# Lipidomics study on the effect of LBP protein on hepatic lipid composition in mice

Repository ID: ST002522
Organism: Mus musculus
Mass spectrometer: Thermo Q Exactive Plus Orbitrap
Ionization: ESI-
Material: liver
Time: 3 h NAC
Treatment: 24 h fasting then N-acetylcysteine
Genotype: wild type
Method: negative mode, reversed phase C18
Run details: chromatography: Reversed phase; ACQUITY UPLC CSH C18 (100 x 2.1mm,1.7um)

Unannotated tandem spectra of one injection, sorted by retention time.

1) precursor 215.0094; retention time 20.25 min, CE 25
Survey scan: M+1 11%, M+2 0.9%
182.8587 2
215.0093 100

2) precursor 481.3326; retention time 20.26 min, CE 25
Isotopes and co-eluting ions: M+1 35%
110.9506 34
145.0130 28
227.2578 56
227.2795 58
356.8640 31
409.3130 100
481.3279 59

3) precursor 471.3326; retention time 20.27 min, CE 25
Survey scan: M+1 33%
227.8410 100
269.8834 46
301.2033 49

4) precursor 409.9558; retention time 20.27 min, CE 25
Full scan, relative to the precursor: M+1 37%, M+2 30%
135.1496 71
202.1747 56
202.2017 64
301.2204 100
325.0085 64
363.9519 82

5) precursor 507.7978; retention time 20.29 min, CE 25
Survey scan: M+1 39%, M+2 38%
86.0616 72
105.4483 100
140.0712 70
168.0611 94
249.6032 83

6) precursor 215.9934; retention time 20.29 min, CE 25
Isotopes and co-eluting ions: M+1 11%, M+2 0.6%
125.8718 1
144.0080 2
157.8623 1
215.9928 100

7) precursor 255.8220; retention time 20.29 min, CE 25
112.9845 4
219.8449 100
219.9496 4
255.8221 7

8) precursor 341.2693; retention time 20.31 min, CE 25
75.0076 100
89.0233 17
115.9194 20
180.8475 14
222.8402 32
226.8177 33
226.8406 22
239.0412 31
281.0887 34
283.2636 33
297.2428 57
299.0997 19
301.2282 31
309.9445 14

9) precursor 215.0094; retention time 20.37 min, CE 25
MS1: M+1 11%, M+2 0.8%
182.8595 1
215.0092 100

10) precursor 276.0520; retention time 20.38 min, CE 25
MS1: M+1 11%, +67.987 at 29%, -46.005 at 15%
208.0645 100
243.9765 4
276.0523 7

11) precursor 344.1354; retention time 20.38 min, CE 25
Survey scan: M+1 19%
83.9689 38
110.9388 42
208.0638 100
230.1799 68
301.2227 70

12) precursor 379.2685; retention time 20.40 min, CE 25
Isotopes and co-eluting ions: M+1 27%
222.7851 76
223.1176 64
231.0975 100

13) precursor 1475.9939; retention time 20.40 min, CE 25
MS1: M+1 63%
87.8972 16
152.9953 33
168.0527 19
279.2325 100
280.2376 21
301.2110 39
415.2255 37
579.7027 18
695.4604 22
723.4956 23

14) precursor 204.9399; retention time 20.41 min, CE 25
113.0233 11
131.0339 6
161.0602 4
161.8923 3
162.8926 100
204.9398 69

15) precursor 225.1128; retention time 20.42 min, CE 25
128.1184 12
143.9956 11
148.8995 29
153.1275 15
163.8872 47
164.8946 73
168.0598 11
181.0874 19
181.1225 26
192.8896 53
225.1120 100

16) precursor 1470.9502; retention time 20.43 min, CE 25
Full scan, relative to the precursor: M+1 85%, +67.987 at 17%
89.9863 24
161.9771 22
163.0399 25
279.2323 100
301.2259 92
308.0388 27
817.3295 29
853.4333 42

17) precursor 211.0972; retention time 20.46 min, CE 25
110.9499 14
123.0802 21
139.0753 16
144.9128 17
149.0952 14
150.8990 13
162.8549 15
167.0708 16
167.1071 55
167.1433 74
178.8574 42
182.9532 16
211.0975 100

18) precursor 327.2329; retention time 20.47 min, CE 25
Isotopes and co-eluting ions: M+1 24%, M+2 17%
75.0074 42
283.2424 43
301.2258 86
327.2299 100

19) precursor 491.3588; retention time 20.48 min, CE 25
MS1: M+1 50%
118.8896 61
190.0552 64
231.2748 100
460.7125 74

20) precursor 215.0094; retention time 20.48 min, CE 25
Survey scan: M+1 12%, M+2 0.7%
214.9599 1
215.0092 100
215.0483 1
215.0580 1
215.1273 1

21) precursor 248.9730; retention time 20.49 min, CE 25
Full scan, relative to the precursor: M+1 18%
112.9846 9
154.9725 1
248.9728 100

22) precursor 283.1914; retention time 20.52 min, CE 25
78.9420 10
144.9041 9
215.0088 17
219.0868 10
221.1906 10
230.1838 12
240.8689 13
265.1820 21
283.1944 100

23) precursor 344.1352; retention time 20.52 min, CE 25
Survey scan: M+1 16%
90.0250 30
208.0652 59
301.2292 100
309.8949 36
334.1852 29

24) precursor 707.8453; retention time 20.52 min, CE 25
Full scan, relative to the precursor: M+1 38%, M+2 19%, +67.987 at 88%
110.9374 16
112.9844 22
128.9655 18
227.2399 18
227.2613 29
231.9318 43
299.9202 67
301.2234 27
330.0854 15
367.9066 100
570.9026 17

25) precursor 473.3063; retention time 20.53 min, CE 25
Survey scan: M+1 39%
95.1170 9
170.4977 9
230.6732 9
272.4319 10
473.3011 100

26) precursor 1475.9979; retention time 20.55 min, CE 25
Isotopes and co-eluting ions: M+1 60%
152.9954 39
160.1934 18
279.2329 100
301.2179 62
330.7878 17
415.2255 33
457.0070 19
479.8323 22
653.5818 22
695.4651 23
1475.9816 40

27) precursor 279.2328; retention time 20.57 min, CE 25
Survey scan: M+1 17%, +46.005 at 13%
170.8228 3
279.2326 100

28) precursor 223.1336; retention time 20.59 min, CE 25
101.9975 9
146.8978 30
161.8846 58
162.8925 100
163.0024 11
179.0700 12
179.1071 32
181.1229 19
190.8868 64
199.8497 11
223.1336 82

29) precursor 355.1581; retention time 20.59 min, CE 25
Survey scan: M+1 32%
110.9457 18
215.0074 15
219.8839 15
288.0651 16
355.1584 100

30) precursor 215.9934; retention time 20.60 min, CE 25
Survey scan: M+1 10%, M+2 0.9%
144.0079 2
215.9932 100

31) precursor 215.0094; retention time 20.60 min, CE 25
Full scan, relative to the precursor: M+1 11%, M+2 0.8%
214.9595 1
215.0092 100
215.0480 1
215.1273 1

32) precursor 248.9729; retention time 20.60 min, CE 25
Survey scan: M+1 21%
112.9845 27
248.9728 100

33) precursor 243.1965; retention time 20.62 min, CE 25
89.0232 5
110.0239 7
121.1058 5
125.0969 6
146.9603 30
174.9552 100
197.1909 6
222.9424 5
225.1489 12
243.1972 37

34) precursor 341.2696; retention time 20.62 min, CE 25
75.0075 100
101.0233 19
116.9610 16
239.0427 20
283.2629 40
297.2444 56

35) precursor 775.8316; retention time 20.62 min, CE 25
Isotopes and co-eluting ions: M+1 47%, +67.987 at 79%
187.1305 24
231.2804 29
231.9319 41
248.9590 29
299.9193 56
302.9320 22
367.9064 100
435.8939 29

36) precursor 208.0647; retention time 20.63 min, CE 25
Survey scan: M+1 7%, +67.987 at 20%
144.9002 2
164.1076 4
208.0644 100

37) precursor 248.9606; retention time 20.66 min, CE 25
112.9846 100

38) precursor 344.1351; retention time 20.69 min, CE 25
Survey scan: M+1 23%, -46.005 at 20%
155.9259 40
227.7867 100
301.2245 78

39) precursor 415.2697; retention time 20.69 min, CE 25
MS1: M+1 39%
113.0235 88
248.8945 41
301.2260 100
344.0029 41

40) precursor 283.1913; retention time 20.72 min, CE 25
77.0303 11
82.0523 9
105.9836 9
215.0083 15
221.1910 12
265.1805 22
283.1930 100

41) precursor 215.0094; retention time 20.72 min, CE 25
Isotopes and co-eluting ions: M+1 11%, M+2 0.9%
214.9596 1
215.0092 100
215.0482 1
215.0576 1
215.1275 1

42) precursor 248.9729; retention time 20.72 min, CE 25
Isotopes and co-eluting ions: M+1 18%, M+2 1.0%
112.9846 34
248.9728 100

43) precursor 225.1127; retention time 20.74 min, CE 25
95.0495 14
103.9812 13
163.8871 16
164.8940 16
181.1219 19
181.1594 14
192.8907 18
207.1022 15
225.1130 100

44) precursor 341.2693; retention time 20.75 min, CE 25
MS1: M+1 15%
75.0076 100
181.9783 15
231.2923 27
239.0393 20
283.2643 25
297.2439 52
341.2713 22

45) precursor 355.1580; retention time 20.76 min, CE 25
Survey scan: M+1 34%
116.9277 25
137.0673 15
218.0386 17
240.1154 20
301.2058 36
301.2419 32
355.1581 100

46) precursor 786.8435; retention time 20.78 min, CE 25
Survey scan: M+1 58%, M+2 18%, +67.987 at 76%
174.9544 40
177.8420 27
227.0884 45
227.1124 100
242.9427 82
255.2772 28
301.2235 53
310.9318 43
664.0156 31

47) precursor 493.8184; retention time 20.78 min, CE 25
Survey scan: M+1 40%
82.0396 52
86.0295 68
109.1217 73
158.9008 68
190.0376 61
401.8048 100

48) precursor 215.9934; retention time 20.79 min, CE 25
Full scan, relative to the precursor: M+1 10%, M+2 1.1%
144.0086 2
215.9932 100

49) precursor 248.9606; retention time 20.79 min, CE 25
112.9846 100

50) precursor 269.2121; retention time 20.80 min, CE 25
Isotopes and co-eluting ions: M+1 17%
225.2230 6
269.2115 100

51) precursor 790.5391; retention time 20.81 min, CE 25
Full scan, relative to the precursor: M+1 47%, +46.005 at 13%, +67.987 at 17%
231.2818 22
255.2337 17
283.2647 46
327.2333 100
629.0292 17
790.5301 56

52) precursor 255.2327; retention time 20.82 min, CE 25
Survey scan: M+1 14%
186.9288 13
255.2319 100

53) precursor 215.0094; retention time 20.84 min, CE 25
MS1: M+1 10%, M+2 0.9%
214.9608 1
214.9701 1
215.0092 100
215.0480 1
215.0585 1
215.1276 1

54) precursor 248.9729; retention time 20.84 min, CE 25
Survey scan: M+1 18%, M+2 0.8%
112.9846 22
248.9728 100

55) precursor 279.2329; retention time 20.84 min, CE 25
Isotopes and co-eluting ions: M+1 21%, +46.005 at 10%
78.1082 2
279.2326 100

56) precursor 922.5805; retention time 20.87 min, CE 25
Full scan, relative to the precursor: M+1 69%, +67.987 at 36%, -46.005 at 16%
75.5746 28
112.9849 91
155.2779 29
259.5005 33
301.2283 100
472.1187 32

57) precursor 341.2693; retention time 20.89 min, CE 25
75.0076 100
95.8602 16
96.0870 18
272.1676 19
283.2635 31
297.2432 50
301.2381 42
341.2719 24

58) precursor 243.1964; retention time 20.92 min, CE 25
146.9603 30
174.9551 100
181.1593 12
200.0565 10
225.1486 10
226.8083 21
243.1987 36

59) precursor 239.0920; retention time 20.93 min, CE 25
102.9556 100
110.8770 31
144.9066 30
156.0052 31
177.0904 29
195.0655 29
195.1012 35
195.1377 98
206.9415 40
239.0914 63

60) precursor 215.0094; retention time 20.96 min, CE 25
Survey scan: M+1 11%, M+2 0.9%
214.9612 1
214.9701 1
215.0092 100
215.0479 1
215.0588 1
215.1279 1
